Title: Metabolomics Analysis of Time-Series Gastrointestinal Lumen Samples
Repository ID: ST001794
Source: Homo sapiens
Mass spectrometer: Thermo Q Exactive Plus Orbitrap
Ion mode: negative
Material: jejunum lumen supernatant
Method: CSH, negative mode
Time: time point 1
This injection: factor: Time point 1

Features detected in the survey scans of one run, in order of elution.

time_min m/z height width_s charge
0.07 212.1292 1.2e6 7 -
0.09 212.0193 9.8e5 3 -
0.13 212.0826 1.1e6 7 -
0.16 141.0151 3.5e6 5 -
0.17 212.1326 1.1e6 5 -
0.18 114.9344 6.2e5 4 -
0.20 212.0168 1.2e6 7 -
0.20 212.1266 7.7e5 5 -
0.20 212.1295 1.2e6 10 -
0.22 123.9002 5.8e5 13 -
0.25 212.0137 1.0e6 7 -
0.25 123.9002 5.2e5 2 -
0.28 114.9345 7.7e5 6 -
0.30 154.9456 2.1e6 8 -
0.34 123.9002 5.1e5 5 -
0.36 128.0335 1.8e6 2 -
0.36 182.0303 1.4e6 3 -
0.36 212.1327 9.6e5 4 -
0.37 353.0860 2.0e7 3 1
0.37 416.0814 2.4e6 2 1
0.37 167.0193 2.3e6 2 1
0.37 435.0095 1.6e6 1 -
0.37 433.0116 1.4e6 1 -
0.37 212.0170 1.3e6 25 1
0.37 337.0913 1.2e6 4 1
0.37 176.0385 6.8e5 3 2
0.37 515.1170 6.0e5 1 -
0.37 272.9788 4.9e5 1 -
0.37 191.0544 1.4e7 5 1
0.37 197.0300 3.0e6 2 -
0.37 129.0175 1.2e6 4 -
0.37 212.1269 9.8e5 7 -
0.37 189.0025 8.8e5 3 -
0.37 123.9003 6.5e5 6 -
0.37 545.1481 4.8e5 2 -
0.38 179.9744 6.0e6 2 1
0.38 406.2327 8.9e5 2 -
0.38 314.2070 6.5e5 2 -
0.38 188.9846 6.0e5 2 -
0.38 258.9811 5.7e5 2 -
0.39 114.9345 9.9e5 5 -
0.39 356.2538 9.0e5 2 -
0.39 390.2379 8.0e5 2 -
0.39 186.1120 6.5e5 2 -
0.39 165.0540 6.2e5 3 -
0.39 376.2223 5.3e5 2 -
0.40 341.1071 6.6e6 2 1
0.40 401.1280 2.8e6 2 1
0.40 377.0839 2.2e6 2 1
0.40 227.0533 1.8e6 2 -
0.40 207.0465 1.1e6 2 -
0.40 205.0508 9.1e5 2 -
0.40 379.1029 9.0e5 3 -
0.40 325.1827 9.0e5 2 -
0.40 311.1671 8.3e5 2 -
0.40 352.1020 8.1e5 5 1
0.40 387.1112 7.6e5 2 -
0.40 116.9327 6.0e5 18 -
0.40 187.0402 5.1e5 1 -
0.41 367.1026 1.8e7 2 1
0.41 215.0311 9.5e6 2 1
0.41 391.2866 6.4e6 2 1
0.41 366.1070 4.3e6 1 -
0.41 179.0544 4.2e6 2 1
0.41 181.0701 2.5e6 2 -
0.41 369.1191 2.1e6 1 -
0.41 283.0283 2.0e6 2 1
0.41 421.0886 1.8e6 1 -
0.41 307.0808 1.8e6 2 1
0.41 161.0438 1.5e6 2 -
0.41 371.1175 1.0e6 3 -
0.41 233.0652 9.3e5 5 -
0.41 523.1240 9.2e5 1 -
0.41 349.0915 7.7e5 2 -
0.41 282.0319 6.5e5 1 -
0.41 217.0468 6.1e5 2 -
0.41 173.0437 6.1e5 5 -
0.41 547.1652 5.8e5 2 -
0.41 143.0331 5.3e5 2 -
0.41 193.0700 5.0e5 2 -
0.41 335.0756 1.1e7 2 1
0.41 179.0333 3.3e6 4 1
0.41 226.9949 3.1e6 2 1
0.41 173.0075 1.0e6 2 -
0.41 142.9968 9.3e5 2 -
0.41 135.0433 6.0e5 8 -
0.41 323.0755 5.8e5 2 -
0.41 242.0502 5.7e5 3 -
0.41 269.0865 5.1e5 1 -
0.41 383.0813 5.0e5 2 -
0.42 217.0014 3.1e6 2 -
0.42 171.1010 9.1e5 2 -
0.43 242.1747 9.4e5 4 -
0.44 142.9771 6.9e5 2 -
0.44 168.9735 5.3e5 3 -
0.45 221.1167 4.1e6 3 1
0.45 285.1805 5.9e5 3 1
0.47 154.9456 1.1e6 2 -
0.47 365.0858 9.0e5 3 -
0.48 141.0151 5.3e6 18 1
